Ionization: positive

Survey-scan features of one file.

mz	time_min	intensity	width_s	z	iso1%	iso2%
482.096	1.87	7.3e1	3	-	-	-
355.065	1.88	7.7e1	5	-	-	-
130.047	1.88	4.9e1	5	-	-	-
484.111	1.89	1.5e2	4	-	-	-
308.082	1.89	1.4e2	5	-	-	-
312.126	1.89	8.1e1	3	-	-	-
538.115	1.89	5.3e1	5	-	-	-
182.077	1.89	1.1e2	4	-	-	-
165.052	1.89	7.8e1	3	-	-	-
136.075	1.89	4.6e1	4	-	-	-
186.954	1.89	3.9e1	7	-	-	-
241.151	1.90	5.2e1	6	-	-	-
166.068	1.91	6.0e1	4	-	-	-
328.116	1.91	3.9e1	4	-	-	-
130.963	1.94	4.4e1	5	-	-	-
414.152	1.95	4.6e1	3	-	-	-
268.100	1.98	3.2e1	3	-	-	-
176.035	1.99	5.5e1	5	-	-	-
138.088	2.01	5.4e1	3	-	-	-
241.155	2.01	4.2e1	7	-	-	-
473.213	2.01	3.9e1	3	-	-	-
180.067	2.04	5.6e1	5	-	-	-
152.055	2.05	3.6e1	3	-	-	-
128.950	2.12	6.4e1	47	-	-	-
130.966	2.16	6.9e1	22	-	-	-
186.955	2.16	5.7e1	18	-	-	-
342.134	2.18	9.9e1	2	-	-	-
124.038	2.19	3.6e1	3	-	-	-
323.059	2.29	6.0e1	3	2	28	-
356.013	2.30	3.8e1	3	-	-	-
541.115	2.31	3.9e1	3	-	-	-
130.008	2.33	3.8e1	28	-	-	-
186.955	2.36	5.0e1	11	-	-	-
403.110	2.37	8.6e1	2	-	-	-
227.073	2.40	8.3e1	4	-	-	-
180.063	2.41	1.0e2	2	-	-	-
192.063	2.43	1.3e2	3	-	-	-
211.077	2.43	8.8e1	3	-	-	-
138.052	2.45	8.4e1	2	-	-	-
125.022	2.45	5.0e1	3	-	-	-
102.012	2.46	4.0e1	41	-	-	-
443.146	2.50	3.5e1	3	-	-	-
109.026	2.52	3.3e1	3	-	-	-
460.952	2.54	1.3e2	4	-	-	-
385.103	2.54	1.1e2	3	1	25	8
868.996	2.54	7.8e1	3	-	-	-
408.041	2.54	6.2e1	3	-	-	-
625.989	2.54	5.8e1	3	-	-	-
360.053	2.54	5.5e1	2	-	-	-
445.985	2.54	4.6e1	3	-	-	-
887.025	2.54	3.4e1	3	-	-	-
223.049	2.55	7.3e1	4	-	-	-
329.083	2.55	6.3e1	5	-	-	-
523.109	2.55	4.5e1	3	-	-	-
150.018	2.55	3.4e1	4	-	-	-
167.090	2.57	9.7e1	3	-	-	-
121.084	2.57	5.7e1	2	-	-	-
149.058	2.57	3.4e1	3	-	-	-
178.049	2.57	3.4e1	3	-	-	-
369.123	2.59	3.9e1	3	-	-	-
344.081	2.60	5.3e1	4	-	-	-
365.183	2.64	4.3e1	5	-	-	-
384.108	2.65	1.4e2	3	-	-	-
358.084	2.65	7.1e1	4	-	-	-
373.019	2.65	5.0e1	2	-	-	-
155.030	2.66	9.6e1	3	-	-	-
137.022	2.66	5.3e1	3	-	-	-
341.040	2.66	4.8e1	3	1	26	-
590.057	2.66	4.6e1	3	-	-	-
162.052	2.68	6.0e1	2	-	-	-
220.115	2.71	1.2e2	3	-	-	-
282.974	2.75	7.6e1	3	-	-	-
228.047	2.75	3.7e1	4	-	-	-
182.041	2.76	3.4e1	3	-	-	-
206.042	2.77	6.2e1	3	-	-	-
174.966	2.82	5.2e1	3	-	-	-
278.120	2.82	4.1e1	2	-	-	-
439.213	2.82	3.7e1	3	-	-	-
238.090	2.83	1.3e2	2	-	-	-
188.108	2.83	9.9e1	3	-	-	-
111.018	2.91	3.7e1	25	-	-	-
186.954	2.92	6.1e1	15	-	-	-
570.095	2.94	6.4e1	3	-	-	-
130.007	2.96	5.9e1	47	-	-	-
102.012	2.97	4.9e1	28	-	-	-
284.988	2.99	6.5e1	3	-	-	-
285.989	2.99	4.9e1	2	-	-	-
130.965	3.00	7.7e1	47	-	-	-
239.146	3.03	5.4e1	3	-	-	-
186.955	3.04	5.8e1	21	-	-	-
298.093	3.06	7.0e1	4	-	-	-
180.048	3.08	4.8e1	4	-	-	-
446.009	3.08	4.5e1	3	-	-	-
162.037	3.09	3.5e1	3	-	-	-
229.150	3.14	3.4e1	2	-	-	-
113.962	3.17	1.4e2	47	-	-	-
128.950	3.20	7.9e1	46	-	-	-
191.033	3.21	1.3e2	4	-	-	-
413.133	3.21	4.7e1	3	-	-	-
269.097	3.26	6.2e1	3	-	-	-
